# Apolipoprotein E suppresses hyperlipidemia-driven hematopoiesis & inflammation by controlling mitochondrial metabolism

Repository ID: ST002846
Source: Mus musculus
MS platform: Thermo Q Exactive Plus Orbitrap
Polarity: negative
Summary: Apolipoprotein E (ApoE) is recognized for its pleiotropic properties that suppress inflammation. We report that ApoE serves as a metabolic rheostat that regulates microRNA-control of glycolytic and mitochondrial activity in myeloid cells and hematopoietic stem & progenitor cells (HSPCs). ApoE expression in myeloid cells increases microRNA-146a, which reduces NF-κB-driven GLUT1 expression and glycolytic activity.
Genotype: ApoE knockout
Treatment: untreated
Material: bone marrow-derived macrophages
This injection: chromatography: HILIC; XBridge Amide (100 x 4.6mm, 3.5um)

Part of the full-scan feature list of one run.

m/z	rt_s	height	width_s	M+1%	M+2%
378.1679	206	5.3e5	10	21	-
156.0669	206	3.6e5	12	-	-
113.0609	206	2.9e5	17	-	-
319.2284	206	2.1e5	17	-	-
233.1549	206	1.9e5	12	-	-
146.0250	206	1.9e5	8	-	-
178.1003	206	1.6e5	8	-	-
114.9354	206	1.3e5	8	-	-
321.2442	206	1.1e5	20	-	-
94.9807	206	1.1e5	19	-	-
175.0015	206	9.3e4	12	-	-
272.1949	206	8.9e4	10	-	-
214.0359	206	8.7e4	9	-	-
259.1916	208	5.8e5	10	-	-
148.9068	208	5.5e5	12	-	-
297.1475	208	5.3e5	7	-	-
281.1742	208	4.0e5	10	-	-
305.1610	208	3.0e5	14	-	-
242.0133	208	2.5e5	10	-	-
180.8792	208	2.1e5	8	-	-
417.1565	208	2.1e5	8	-	-
99.0451	208	2.0e5	25	-	-
367.1899	208	1.9e5	8	-	-
194.9062	208	1.7e5	14	-	-
221.1220	208	1.2e5	12	-	-
139.0767	208	1.2e5	15	-	-
341.2340	208	1.1e5	24	-	-
286.9121	208	9.2e4	12	-	-
330.1927	208	9.1e4	7	-	-
137.0609	208	8.6e4	12	-	-
119.0307	208	7.2e4	28	-	-
357.2654	208	7.0e4	19	-	-
211.1706	209	7.7e5	12	14	-
249.1495	209	6.8e5	8	-	-
167.0021	209	2.0e5	10	-	-
365.2005	209	1.9e5	13	-	-
181.0179	209	1.6e5	15	-	-
339.1450	209	1.5e5	24	-	-
132.9004	209	1.2e5	10	-	-
293.2124	209	9.1e4	15	-	-
167.8370	209	8.7e4	9	-	-
136.8633	209	7.7e4	10	-	-
249.0325	211	6.5e5	8	-	-
251.0597	211	3.4e5	15	-	-
360.7152	211	3.0e5	10	-	-
362.7148	211	2.6e5	10	-	-
347.2083	211	2.5e5	20	-	-
224.8038	211	2.4e5	7	-	-
158.0097	211	1.5e5	8	-	-
169.8342	211	1.2e5	10	-	-
347.1718	211	1.0e5	20	-	-
287.1059	213	4.3e5	8	-	-
153.0229	213	3.3e5	15	-	-
155.8743	213	2.5e5	15	-	-
309.1920	213	2.4e5	10	-	-
295.2283	213	2.2e5	19	-	-
158.0460	213	2.0e5	8	-	-
196.0110	213	1.7e5	8	-	-
193.0908	213	1.6e5	8	-	-
453.1327	213	1.3e5	12	-	-
211.0649	213	1.3e5	7	-	-
239.0964	213	1.2e5	7	-	-
137.9868	213	1.1e5	8	-	-
283.1321	213	1.1e5	8	-	-
281.1427	213	1.0e5	10	-	-
272.1221	213	1.0e5	15	-	-
399.1798	213	9.8e4	8	-	-
191.0848	213	8.6e4	7	-	-
244.1272	213	8.4e4	10	-	-
405.2140	213	7.2e4	13	-	-
309.1017	213	6.0e4	13	-	-
90.0280	213	5.6e4	13	-	-
253.1236	214	7.9e5	7	-	-
285.2437	214	7.3e5	12	22	-
237.0440	214	4.1e5	12	-	-
267.1215	214	3.4e5	7	-	-
297.1152	214	3.2e5	8	-	-
209.0491	214	3.1e5	15	-	-
363.2030	214	2.5e5	15	-	-
283.0955	214	2.5e5	7	-	-
309.2067	214	2.4e5	20	-	-
391.1799	214	2.4e5	7	-	-
477.1771	214	1.9e5	15	-	-
281.1050	214	1.8e5	13	-	-
427.1567	214	1.6e5	7	-	-
305.1891	214	1.5e5	13	-	-
421.2450	214	1.4e5	15	-	-
405.2502	214	1.3e5	24	-	-
343.1408	214	1.3e5	13	-	-
353.1742	214	1.3e5	12	-	-
325.2389	214	1.1e5	24	-	-
375.2394	214	1.1e5	8	-	-
337.2013	214	9.8e4	18	-	-
369.1923	214	9.1e4	13	-	-
385.2602	214	8.4e4	8	-	-
363.2394	214	7.5e4	13	-	-
141.0114	214	7.3e4	25	-	-
180.0419	214	7.2e4	10	-	-
115.0401	216	5.8e5	12	-	-
224.1659	216	3.7e5	8	-	-
313.2023	216	3.2e5	28	-	-
219.1391	216	2.9e5	10	-	-
142.0511	216	2.9e5	20	-	-
852.6202	216	2.7e5	7	-	-
315.1605	216	2.6e5	17	-	-
267.1966	216	2.2e5	15	-	-
249.1170	216	1.9e5	15	-	-
335.2234	216	1.6e5	13	-	-
353.2324	216	1.4e5	8	-	-
281.2124	216	1.3e5	17	-	-
263.1865	216	1.2e5	17	-	-
339.1586	216	1.1e5	13	-	-
371.2446	216	9.5e4	13	-	-
117.0559	216	8.6e4	15	-	-
333.1561	216	7.7e4	20	-	-
60.0200	216	7.2e4	15	-	-
401.2548	216	7.0e4	10	-	-
125.9003	218	3.9e5	25	-	-
195.0609	218	9.3e4	7	-	-
281.0704	218	6.5e4	12	-	-
181.9920	219	4.0e5	10	-	-
826.6014	219	3.4e5	7	-	-
193.0639	219	3.3e5	10	-	-
329.2338	219	2.7e5	25	-	-
307.2048	219	2.7e5	12	-	-
868.6139	219	2.5e5	8	59	-
379.2164	219	1.5e5	10	-	-
323.1852	219	1.4e5	15	-	-
277.1579	219	1.3e5	10	-	-
286.1378	219	1.3e5	24	-	-
265.1572	219	1.2e5	8	-	-
353.1995	219	1.2e5	8	-	-
341.2701	219	8.1e4	8	-	-
274.1450	221	9.7e5	8	-	-
263.1325	221	6.0e5	18	-	-
840.5840	221	5.9e5	7	54	-
311.2230	221	5.4e5	17	18	-
750.5503	221	5.2e5	7	45	-
345.1477	221	5.2e5	10	-	-
249.1132	221	4.3e5	8	-	-
866.5992	221	3.1e5	8	44	-
221.1548	221	3.1e5	12	-	-
195.0335	221	2.6e5	13	-	-
205.1236	221	2.4e5	12	-	-
295.1336	221	1.6e5	12	-	-
305.1245	221	1.5e5	17	-	-
242.1400	221	1.3e5	10	-	-
844.6145	221	1.3e5	7	-	-
339.2176	221	1.0e5	17	-	-
187.1705	221	1.0e5	7	-	-
303.2182	221	8.9e4	8	-	-
369.2290	221	8.5e4	8	-	-
251.1302	221	7.7e4	13	-	-
329.1528	223	6.7e5	7	-	-
748.5354	223	5.5e5	10	44	-
87.0454	223	5.1e5	8	-	-
227.0789	223	4.0e5	7	-	-
236.1056	223	3.8e5	7	-	-
280.0941	223	3.1e5	7	-	-
115.0038	223	3.1e5	10	-	-
331.1497	223	2.5e5	7	-	-
746.5168	223	2.1e5	7	-	-
225.0079	223	2.1e5	7	-	-
238.1087	223	1.7e5	7	-	-
170.0573	223	1.6e5	7	-	-
262.1297	223	1.6e5	10	-	-
347.1447	223	1.3e5	8	-	-
62.0214	223	6.9e4	10	-	-
98.0247	223	6.2e4	25	-	-
240.1607	224	1.0e6	10	19	-
325.1661	224	8.8e5	10	15	-
188.0390	224	5.3e5	7	-	-
137.0245	224	5.3e5	10	-	-
818.5972	224	4.4e5	8	43	-
157.1303	224	4.4e5	7	-	-
361.1427	224	3.9e5	7	-	-
225.0807	224	3.9e5	10	-	-
216.9854	224	3.5e5	7	-	-
766.5457	224	3.0e5	8	36	-
197.0491	224	2.7e5	27	-	-
315.2181	224	2.7e5	27	-	-
143.9940	224	2.0e5	10	-	-
198.0774	224	1.9e5	8	-	-
199.0072	224	1.8e5	7	-	-
209.0820	224	1.7e5	7	-	-
143.0350	224	1.4e5	13	-	-
293.1890	224	1.2e5	10	-	-
152.9864	224	1.1e5	8	-	-
327.2545	224	9.2e4	17	-	-
228.0878	224	8.6e4	10	-	-
119.0395	224	7.4e4	18	-	-
255.1011	226	6.5e5	10	-	-
136.8918	226	5.3e5	17	-	-
393.1330	226	4.4e5	7	-	-
253.1811	226	3.7e5	27	20	-
253.1119	226	3.2e5	7	-	-
159.0300	226	3.0e5	7	-	-
131.0351	226	2.2e5	10	-	-
135.8950	226	1.9e5	13	-	-
377.1376	226	1.8e5	7	-	-
